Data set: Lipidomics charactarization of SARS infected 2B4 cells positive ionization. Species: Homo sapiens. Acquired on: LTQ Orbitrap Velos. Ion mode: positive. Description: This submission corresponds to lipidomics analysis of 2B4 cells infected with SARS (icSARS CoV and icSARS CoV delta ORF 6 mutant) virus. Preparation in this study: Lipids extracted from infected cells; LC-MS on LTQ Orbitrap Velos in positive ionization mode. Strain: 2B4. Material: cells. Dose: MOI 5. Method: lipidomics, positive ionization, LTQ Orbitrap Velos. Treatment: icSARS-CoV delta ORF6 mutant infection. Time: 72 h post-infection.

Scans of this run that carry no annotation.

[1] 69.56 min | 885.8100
Ion m/z,intensity
109.1014,7
153.1802,5
184.0726,100
185.0769,12
216.9838,6
283.0176,41
358.6703,6
377.9735,7
545.4865,8
555.3996,6
623.6340,5
722.3037,7
754.8327,7
770.9419,7

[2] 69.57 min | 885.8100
Ion m/z,intensity
537.5545,18
538.5521,30
563.5624,5
564.5696,8
601.6370,6
603.6044,5
611.5756,7
612.5502,16
625.5635,5
626.5002,6
628.5812,4
629.6226,4
867.8544,5
868.8179,100

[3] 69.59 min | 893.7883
Ion m/z,intensity
313.2110,15
369.2612,5
563.5582,100
579.5392,6
592.5377,8
593.5771,12
594.5898,9
611.5520,48
619.5861,5
637.5447,6
651.5363,26
653.5652,17
875.7945,8
876.8148,7

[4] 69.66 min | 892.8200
Ion m/z,intensity
577.5677,14
578.5673,44
579.5657,46
591.5850,41
592.5793,88
593.5822,100
604.5727,25
605.5803,32
606.5847,14
607.5905,16
618.6074,31
619.5907,38
875.8409,46
892.8149,16

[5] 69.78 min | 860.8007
Ion m/z,intensity
109.1012,2
124.9997,4
184.0725,100
185.0761,19
186.0764,5
236.0293,3
283.0172,13
284.0219,2

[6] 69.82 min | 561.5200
Ion m/z,intensity
121.0292,11
123.0386,12
135.0198,13
137.1204,10
149.1102,13
163.1689,13
177.1174,11
191.1163,12
219.1701,11
279.2950,14
289.2563,52
295.2387,10
307.2872,100
543.5168,20

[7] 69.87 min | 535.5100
Ion m/z,intensity
121.0386,12
123.0629,15
135.0483,16
149.0685,12
163.1021,11
177.1295,12
219.1501,15
269.2303,11
281.1578,43
289.2344,55
307.2555,100
503.1203,17
519.1341,42
526.8456,11

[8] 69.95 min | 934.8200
Ion m/z,intensity
605.6409,16
606.5855,23
607.6010,16
625.5790,26
633.6135,25
634.6222,30
635.5610,26
649.5319,100
650.5561,37
651.6942,20
653.5825,50
677.6132,18
678.5689,25
917.9234,47

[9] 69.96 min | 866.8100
Ion m/z,intensity
552.5641,21
553.5453,20
564.5297,27
565.5644,48
566.5679,65
567.5773,67
577.5756,17
578.5665,57
579.5815,68
581.5938,18
591.5984,23
592.5950,76
593.5914,100
849.8329,24

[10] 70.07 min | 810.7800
Ion m/z,intensity
184.0593,58
523.5720,19
536.6194,17
537.5284,100
551.5322,44
565.5655,31
625.5733,11
627.5608,11
630.6414,58
648.6903,31
751.5563,73
752.5526,22
792.9022,12
793.6805,33

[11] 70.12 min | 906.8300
Ion m/z,intensity
577.5475,17
578.5685,52
579.5557,53
603.5656,8
604.5670,27
605.5942,57
606.5898,93
607.5751,100
608.2453,3
631.6060,8
632.6016,31
633.6107,43
889.8113,51

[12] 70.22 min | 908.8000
Ion m/z,intensity
578.6720,38
579.5535,33
580.5829,30
605.6329,36
606.5908,61
607.5809,89
608.5901,100
609.5844,54
623.5418,21
625.5885,23
627.5870,35
634.6014,25
635.5897,21
891.8381,59

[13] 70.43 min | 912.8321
Ion m/z,intensity
282.9705,12
563.5847,9
601.5920,3
608.6887,4
626.6761,5
627.5515,19
628.5636,24
629.5809,23
630.5723,19
651.5802,6
652.5588,23
656.7711,5
895.8535,29
912.8414,100

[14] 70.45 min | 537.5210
Ion m/z,intensity
141.1104,17
155.1886,20
169.1516,15
225.2186,37
239.1971,20
263.2414,16
281.2281,100
282.1710,18
297.3401,21
504.0840,32
505.1913,11
519.6934,34
520.3223,82
521.1681,26

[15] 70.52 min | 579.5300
Ion m/z,intensity
123.0509,13
125.0742,5
137.0678,14
151.0726,11
165.1096,8
221.1998,10
239.1834,100
240.1510,10
249.1898,16
265.2353,13
266.1976,16
267.2344,74
323.3074,6
571.0405,5

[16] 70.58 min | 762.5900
Ion m/z,intensity
183.9996,100
185.0088,26
186.0019,9
378.3229,3
577.5261,16
621.5822,3

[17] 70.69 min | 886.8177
Ion m/z,intensity
92.8872,4
176.8105,4
184.0726,100
283.0180,57
464.4797,4
495.6913,5
536.4958,4
573.6796,4
594.1844,4
630.5366,5
754.6641,5
766.1118,5
788.8200,4
832.2077,5

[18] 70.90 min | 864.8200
Ion m/z,intensity
540.6002,4
551.4982,20
563.5469,36
564.5654,29
565.5477,92
577.5569,68
578.5989,7
579.5867,21
590.6573,27
591.5928,100
593.6243,7
605.6411,11
846.5454,5
847.8163,52

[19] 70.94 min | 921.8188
Ion m/z,intensity
295.2312,3
313.2538,13
369.2679,4
591.6194,100
611.6135,6
619.7490,3
620.7416,3
621.7119,3
637.6897,3
639.6305,43
651.5804,24
653.6192,14
679.7487,4
903.9117,10

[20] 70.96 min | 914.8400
Ion m/z,intensity
283.0097,35
289.2348,13
565.6696,13
587.6470,18
615.5017,13
629.5906,18
630.5999,56
631.5272,15
632.5435,39
654.6061,47
658.7174,16
659.5911,24
896.9430,63
897.8988,100

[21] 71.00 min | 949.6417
Ion m/z,intensity
339.7719,12
557.8770,33
558.7011,72
575.8251,15
576.6762,100
603.6442,8
605.5652,56
627.6799,6
649.6763,6
651.6572,22
665.6135,7
667.4733,7
668.7155,9
933.7344,61

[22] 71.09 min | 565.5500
Ion m/z,intensity
127.1410,22
155.1094,22
169.1494,28
225.1538,26
239.1751,21
253.2401,37
263.3176,20
281.2205,64
290.3170,19
291.3288,36
297.2680,23
308.2887,46
309.2816,100
325.2919,26

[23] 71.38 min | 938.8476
Ion m/z,intensity
572.5157,8
599.5150,26
600.5560,33
626.6124,9
627.6191,29
628.5566,70
653.5944,40
654.5749,66
655.6066,34
656.5836,100
678.6108,9
681.6160,24
682.6036,65
921.8293,18

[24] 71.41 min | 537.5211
Ion m/z,intensity
127.1263,9
141.1028,18
155.1448,24
169.1030,15
183.1191,9
225.1732,41
239.1621,12
263.2228,26
281.2050,100
297.2970,24
519.5489,13
520.1824,29
521.0977,13
537.5150,23

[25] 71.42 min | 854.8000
Ion m/z,intensity
551.5863,22
552.5684,70
553.5625,67
579.6112,26
580.6020,93
581.5684,100
582.3109,4

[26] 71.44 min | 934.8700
Ion m/z,intensity
577.5019,16
578.5221,46
579.5163,39
604.5563,14
605.5409,32
606.5638,75
607.5546,75
632.5920,49
633.5750,74
634.5925,91
635.6027,100
660.6030,29
661.6129,47
917.8140,73

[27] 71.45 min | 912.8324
Ion m/z,intensity
282.9661,38
565.5020,7
627.6168,8
628.5618,10
630.6614,20
639.6589,6
651.6860,27
652.6190,100
653.6609,12
655.5104,8
656.6414,14
670.6971,7
894.5578,15
895.8995,54

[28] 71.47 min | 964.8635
Ion m/z,intensity
600.6050,6
619.6376,100
625.6642,12
626.6323,11
651.4061,6
654.6121,8
679.6914,8
680.6393,5
681.7308,18
682.5834,41
691.7423,6
707.7289,8
708.6749,8
947.9034,68

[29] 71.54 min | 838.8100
Ion m/z,intensity
537.5505,16
538.6716,18
539.5607,15
551.5390,32
563.6194,11
564.5829,38
565.5640,100
566.5663,8
567.6021,8
579.5836,12
653.6177,48
658.7535,11
779.7361,8
821.8115,20

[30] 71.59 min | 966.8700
Ion m/z,intensity
313.2539,4
619.6917,25
620.6205,46
621.7064,38
636.6860,10
667.6619,6
679.6116,7
681.7603,4
682.7087,9
683.7222,6
710.9235,4
948.8941,4
949.9493,100
951.1226,4

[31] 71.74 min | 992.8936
Ion m/z,intensity
635.8910,2
637.4720,2
643.9459,2
645.6539,33
647.7026,5
651.5693,2
663.8177,3
693.7910,12
719.7081,3
905.4590,2
956.8251,3
958.1214,3
975.9788,100

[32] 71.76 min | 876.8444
Ion m/z,intensity
575.5593,4
577.5426,100
579.5938,2
603.5438,40
605.5740,4
859.7969,12

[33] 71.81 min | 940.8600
Ion m/z,intensity
591.7294,16
593.7290,9
594.6794,13
595.6774,15
623.1209,7
654.6693,6
656.5798,8
657.7304,8
658.6922,6
659.7032,7
804.6138,6
855.6216,7
922.7493,14
923.9337,100

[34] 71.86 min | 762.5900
Ion m/z,intensity
184.0079,100
184.9748,22
185.9971,8
378.3364,4
577.6077,17
621.6782,3
744.7449,3

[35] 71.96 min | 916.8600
Ion m/z,intensity
589.5546,7
603.6766,15
605.9882,8
615.5417,8
617.4825,43
633.6448,17
634.6152,10
656.6941,5
659.7598,6
660.5779,6
780.5924,8
898.7458,10
899.8749,33
916.8588,100

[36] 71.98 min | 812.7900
Ion m/z,intensity
183.9700,40
474.3931,7
475.3087,5
538.5246,12
539.5281,20
553.5398,5
605.6450,5
627.5206,100
628.5373,10
632.6660,9
650.6643,10
753.5839,11
794.5891,8
795.6768,17

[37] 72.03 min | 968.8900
Ion m/z,intensity
613.5831,6
619.7189,14
620.6462,10
621.6923,17
640.3213,14
641.4691,6
650.7001,4
657.8147,5
668.6841,7
669.6987,15
687.7303,13
909.3242,4
950.9286,10
951.9670,100

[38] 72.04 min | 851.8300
Ion m/z,intensity
549.4792,4
550.5376,8
551.5350,36
552.5297,51
564.6038,4
566.6078,3
577.5493,44
578.5718,100
579.6243,12
580.6616,5
592.6350,2
606.6487,4
793.7643,3
834.7551,15

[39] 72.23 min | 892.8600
Ion m/z,intensity
564.5976,14
565.6062,28
577.5348,11
579.5515,22
591.5317,67
592.5892,53
593.6044,100
605.5845,34
607.6375,10
618.6199,18
619.5532,48
620.5344,10
761.5734,26
875.8167,64

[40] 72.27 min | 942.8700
Ion m/z,intensity
372.4213,5
593.8202,16
594.7670,7
595.7527,6
602.6279,5
637.6768,6
659.5997,11
660.6053,11
661.8231,5
687.6409,15
733.6269,5
857.7733,6
925.8416,100
926.5458,7

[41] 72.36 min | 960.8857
Ion m/z,intensity
549.5002,4
577.5379,100
605.5691,23
633.6002,16
659.6378,16
661.6278,99
687.6505,79
715.6854,4
943.8837,39

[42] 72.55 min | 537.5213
Ion m/z,intensity
113.1511,7
155.1953,17
169.1815,10
225.1963,27
239.2394,14
257.2668,5
281.2107,85
282.1809,16
297.2198,20
504.0643,36
505.1410,15
519.4845,16
520.2186,100
521.2518,33

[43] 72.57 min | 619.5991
Ion m/z,intensity
169.1831,12
197.2494,19
265.2849,21
279.3146,21
281.2857,21
319.3866,24
323.2802,12
335.3333,21
337.3534,26
345.3777,41
363.3398,100
373.3505,19
391.4115,25
601.5134,18

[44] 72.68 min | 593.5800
Ion m/z,intensity
141.1033,34
155.1689,21
169.2168,21
211.2313,21
253.2999,38
254.1437,20
291.3469,19
309.3035,77
310.2974,42
311.2940,31
325.3443,28
337.3314,38
575.5589,29
585.1420,100

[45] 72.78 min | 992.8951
Ion m/z,intensity
624.7181,3
625.7202,3
626.6379,4
647.6730,100
648.6760,3
651.6432,4
693.8550,4
708.8002,4
710.7529,10
712.7009,4
719.7900,3
975.0726,6
975.9123,59
992.9034,51

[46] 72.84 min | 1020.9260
Ion m/z,intensity
331.2039,3
339.2012,3
651.5818,4
663.7634,5
673.6492,47
675.7218,3
680.6412,3
693.6002,3
719.6861,3
720.8615,3
721.7785,27
935.6517,6
1003.9258,100
1004.5285,6

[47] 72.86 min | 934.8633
Ion m/z,intensity
523.4666,4
549.4966,10
551.5175,51
577.5253,21
579.5253,19
605.5445,12
607.5731,8
633.5947,39
635.6091,28
661.6191,100
662.5470,2
663.5904,3
689.6660,12
917.8348,14

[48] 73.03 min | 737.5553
Ion m/z,intensity
183.9883,13
186.0739,20
263.2740,65
401.2319,10
475.3603,22
591.6885,20
596.5062,10
601.4273,11
613.7056,12
663.5386,56
695.3984,14
719.7039,27
720.6063,11
737.5662,100

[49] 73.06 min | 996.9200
Ion m/z,intensity
610.5950,5
628.5234,4
647.8024,11
648.7084,16
649.9106,7
668.8135,7
669.7749,13
674.7270,7
715.5517,11
899.5654,5
911.9962,16
961.7476,6
979.0511,28
980.0050,100

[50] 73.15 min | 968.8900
Ion m/z,intensity
341.2231,7
622.6186,41
623.7591,14
641.6347,7
647.6931,33
652.8865,7
669.7853,8
695.6711,18
712.6877,8
883.8419,15
934.2155,11
950.7156,21
951.8506,100
968.8939,67

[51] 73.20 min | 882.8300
Ion m/z,intensity
551.5381,3
552.5542,7
553.5494,5
579.5665,28
580.5800,89
581.5593,100
607.5928,7
608.6061,30
609.6140,36

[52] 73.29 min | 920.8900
Ion m/z,intensity
283.2289,41
311.3724,34
591.6926,28
592.6615,29
619.6366,69
633.5770,34
636.7230,72
647.6898,83
661.7164,44
664.5938,41
665.6057,23
784.8003,37
903.0066,100
903.8934,54

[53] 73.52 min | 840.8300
Ion m/z,intensity
184.0313,13
236.0234,17
539.5104,7
565.7003,19
566.5833,56
567.5527,100
581.4607,10
655.5903,71
656.6798,9
725.4787,9
756.6061,16
781.6867,33
822.7126,20
823.7893,34

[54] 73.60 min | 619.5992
Ion m/z,intensity
135.0482,8
155.0968,7
179.1455,6
233.2155,7
247.1943,7
261.2869,8
275.2242,7
281.2209,10
297.2603,7
337.2942,11
345.3387,51
363.3549,100
373.3810,25
391.3945,44

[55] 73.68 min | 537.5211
Ion m/z,intensity
141.0769,15
155.1018,18
169.0879,12
183.2295,10
225.1658,32
263.3214,29
281.2165,100
282.1207,30
297.2112,25
504.1891,20
505.1086,12
519.5625,34
520.2090,85
521.1454,37

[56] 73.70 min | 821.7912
Ion m/z,intensity
184.0299,100
459.3273,22
521.4461,12
524.5953,18
536.6296,23
548.5715,16
549.5180,54
550.5673,71
576.6298,19
681.7432,11
707.6829,11
763.6935,22
803.7562,28
804.6783,16

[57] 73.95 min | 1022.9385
Ion m/z,intensity
611.6014,6
639.6909,3
664.7495,5
665.6834,4
675.7179,36
676.8578,6
677.7737,5
721.6834,5
738.7282,4
749.8207,4
937.9194,3
1005.0836,4
1006.0462,100
1007.0673,4

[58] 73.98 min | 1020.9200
Ion m/z,intensity
490.8335,5
615.7614,4
635.6755,7
637.6324,8
663.6628,76
672.3250,5
675.7192,100
719.8822,11
721.6914,6
737.8404,5
884.5845,4
935.7404,7
1003.0688,15
1004.0236,91

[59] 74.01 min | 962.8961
Ion m/z,intensity
549.5044,4
551.5147,15
577.5617,87
579.5433,22
605.5865,9
607.6878,3
633.7099,3
635.6408,5
661.6469,31
663.6573,76
689.6769,100
690.4053,5
717.7343,5
945.9413,16

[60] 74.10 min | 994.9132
Ion m/z,intensity
311.2063,7
625.4573,10
626.5843,8
636.7730,5
649.6528,100
690.8539,6
709.7089,6
710.6538,15
711.7443,16
712.7679,30
713.7911,10
721.7037,8
909.6967,26
977.9684,78

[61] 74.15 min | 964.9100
Ion m/z,intensity
577.5994,31
578.5526,71
579.5590,64
580.5447,26
581.6104,16
607.5694,17
662.6206,34
663.7500,50
664.6583,50
665.6514,79
690.6653,67
691.6555,100
947.9027,26
964.9189,22

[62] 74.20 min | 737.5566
Ion m/z,intensity
184.0139,51
185.1064,25
211.0814,28
263.2079,100
423.4247,25
425.4557,40
475.3051,85
614.7542,24
663.5242,95
664.4661,29
681.8046,23
695.4970,28
719.7533,73
720.5858,34

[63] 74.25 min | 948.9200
Ion m/z,intensity
311.3638,23
563.5925,22
577.5934,27
591.6204,22
603.7448,40
647.6642,45
649.7219,100
675.7744,78
677.6830,27
691.7131,19
692.7253,20
889.7109,22
930.8746,36
931.8057,96

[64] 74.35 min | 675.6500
Ion m/z,intensity
184.0654,9
193.1510,5
219.2467,5
247.2047,6
261.2197,6
307.3273,6
373.4438,42
374.4323,60
375.4158,47
392.3970,100
393.4136,74
401.4439,7
419.4695,18
657.5769,15

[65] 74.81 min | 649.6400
Ion m/z,intensity
141.1698,8
169.1711,7
211.0998,11
239.3004,8
291.2754,7
373.4408,24
374.4291,49
375.4052,24
391.4474,41
392.3885,100
393.4333,68
394.4182,9
631.6989,18
632.6888,11

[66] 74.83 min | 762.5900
Ion m/z,intensity
184.0091,100
185.0805,27
186.0779,10
378.2720,4
577.6334,12
621.6339,2
745.5806,2

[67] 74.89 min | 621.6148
Ion m/z,intensity
141.1172,16
155.1270,33
169.0988,24
183.2254,40
197.2033,34
211.1829,36
225.2706,32
239.2207,50
253.2793,20
281.3137,15
297.2440,50
347.3438,58
365.3541,100
603.7118,24

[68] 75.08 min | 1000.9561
Ion m/z,intensity
633.8134,30
649.7338,51
650.7909,23
658.8006,25
660.9007,25
662.5948,23
671.8906,42
676.7435,41
715.6160,30
727.7969,33
878.7989,22
916.1149,29
983.0229,100
983.9966,34

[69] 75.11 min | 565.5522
Ion m/z,intensity
127.0857,17
141.0605,15
169.1536,27
183.1775,20
197.2206,15
225.1917,19
239.2473,28
253.1776,54
281.2232,47
291.2838,34
297.2894,48
309.2634,100
547.4873,31
548.4910,22

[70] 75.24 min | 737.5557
Ion m/z,intensity
183.9844,35
263.2686,100
425.4006,22
449.3435,14
455.4774,17
519.4022,18
591.6315,12
601.5368,21
611.5062,12
613.6558,32
663.5511,64
664.6998,13
719.5844,75
720.7231,17

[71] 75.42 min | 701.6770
Ion m/z,intensity
179.1295,7
191.1516,7
233.2200,8
275.2643,8
289.1996,8
307.2656,12
345.4018,7
363.3569,7
373.3764,43
391.3661,86
401.3886,74
419.4179,100
538.5689,7
683.7317,13

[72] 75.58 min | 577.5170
Ion m/z,intensity
123.1034,6
135.0446,10
149.1351,8
151.0824,7
165.1683,6
237.1503,7
239.2069,54
247.2189,18
265.1988,100
313.3214,9
321.2445,30
341.3123,5
559.5405,6
569.0696,13

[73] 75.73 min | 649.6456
Ion m/z,intensity
141.1396,33
183.2337,31
197.1469,39
211.2287,30
225.1678,70
239.2680,36
267.2722,35
297.3170,63
337.3885,39
375.3936,62
393.4706,87
593.4397,38
631.7567,100
632.6862,68

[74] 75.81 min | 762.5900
Ion m/z,intensity
184.0091,100
185.0332,23
185.9924,10
378.3462,3
385.2723,2
577.6118,12
621.6605,3
719.5273,3
744.6049,3
745.7290,2

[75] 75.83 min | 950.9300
Ion m/z,intensity
303.0369,8
537.5375,10
551.5617,59
565.5714,16
605.6237,24
649.7303,8
651.6248,8
663.6926,12
669.6076,15
677.6970,100
691.7564,14
697.0277,7
865.6021,7
933.7676,32

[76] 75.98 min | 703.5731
Ion m/z,intensity
184.0086,100
339.3454,3
340.2432,4
364.2275,17
365.2434,16
685.6297,19
686.6409,2

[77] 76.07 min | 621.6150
Ion m/z,intensity
141.1167,21
155.1111,32
169.2144,33
183.2035,28
197.1614,36
211.1405,39
225.2466,44
239.2806,63
253.2227,23
297.2517,51
309.2820,63
347.3613,70
365.3597,100
603.6088,23

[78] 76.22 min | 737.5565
Ion m/z,intensity
184.1308,21
186.0307,14
263.2878,100
455.3036,15
475.4079,34
519.3481,15
591.7299,28
611.6220,10
613.6865,27
663.5701,61
679.5886,11
694.6074,9
719.7644,49
720.8289,9

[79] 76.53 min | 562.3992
Ion m/z,intensity
256.2618,21
303.2627,17
318.3444,14
379.1971,15
414.7066,23
419.2163,19
446.6502,17
502.1857,20
520.3506,16
526.5045,26
535.1624,33
536.2765,24
544.5231,100
545.4869,24

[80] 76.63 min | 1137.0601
Ion m/z,intensity
833.8979,4
834.8260,18
835.8381,30
861.9662,11
862.8375,52
863.8448,100

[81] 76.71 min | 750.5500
Ion m/z,intensity
184.0506,3
359.3029,6
361.3168,9
364.2380,100
365.3119,8
366.3141,2
387.2958,46
390.3489,50
392.3265,23
609.6276,20
626.5984,6
707.5491,5
732.5190,29
733.4758,3

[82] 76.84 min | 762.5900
Ion m/z,intensity
184.0024,100
184.9880,24
186.0649,6
378.2474,9
577.5873,12
621.5993,5
719.3360,3
744.6262,3

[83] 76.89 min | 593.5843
Ion m/z,intensity
141.1423,8
155.1808,10
169.2209,14
183.0863,10
197.1890,10
211.2104,11
297.3049,17
309.3692,31
325.3010,9
356.2705,8
537.5869,7
575.5284,35
576.6381,32
585.0423,100

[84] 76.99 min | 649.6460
Ion m/z,intensity
155.0781,27
169.2121,40
183.1899,42
211.2219,26
225.2280,20
239.2348,77
253.2132,51
297.3667,44
337.3833,52
375.4256,94
393.4512,100
593.6175,17
631.6735,69
632.7132,48

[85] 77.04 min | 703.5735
Ion m/z,intensity
184.0029,100
184.7846,2
339.3200,3
340.3528,3
364.2296,17
365.2650,16
373.4258,2
419.4388,3
685.6556,24

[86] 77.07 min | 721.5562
Ion m/z,intensity
184.0140,100
184.9649,15
469.2867,3
580.4976,4
595.3763,24
596.4319,3
597.6292,10
605.4022,2
606.4612,18
661.4549,16
703.5714,8
704.4820,15

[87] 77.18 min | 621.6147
Ion m/z,intensity
169.2163,64
183.0858,31
197.2204,44
235.2805,17
253.2898,63
267.2215,27
281.3148,91
309.3760,30
337.2776,48
562.4528,18
577.4193,30
603.4612,100
604.3094,61
613.1258,19

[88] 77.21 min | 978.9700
Ion m/z,intensity
565.7006,22
577.5256,17
606.7969,15
663.8565,24
669.5212,18
677.7516,56
705.7979,100
719.7930,14
723.5036,30
832.6578,18
843.4661,19
894.5750,17
961.0297,24
961.9747,41

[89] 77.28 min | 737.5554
Ion m/z,intensity
184.0014,20
263.2391,100
455.4425,18
475.4096,13
548.4696,16
593.4548,12
601.5859,21
606.4603,15
613.5500,18
663.4507,62
664.5521,19
719.6525,76
720.5864,12
727.3532,22

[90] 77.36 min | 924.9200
Ion m/z,intensity
298.8820,43
577.7230,50
579.6141,36
596.2002,24
605.7421,40
642.3381,27
643.7406,23
651.7263,19
664.6387,38
665.5663,100
797.7604,24
864.5728,21
906.5385,40
907.7126,75

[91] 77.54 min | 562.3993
Ion m/z,intensity
242.1877,11
263.2176,11
282.2068,9
340.3815,13
355.2494,10
442.3354,16
470.8351,10
474.7547,13
502.1195,30
505.9088,13
520.2885,19
526.3602,14
544.5135,100
545.5389,45
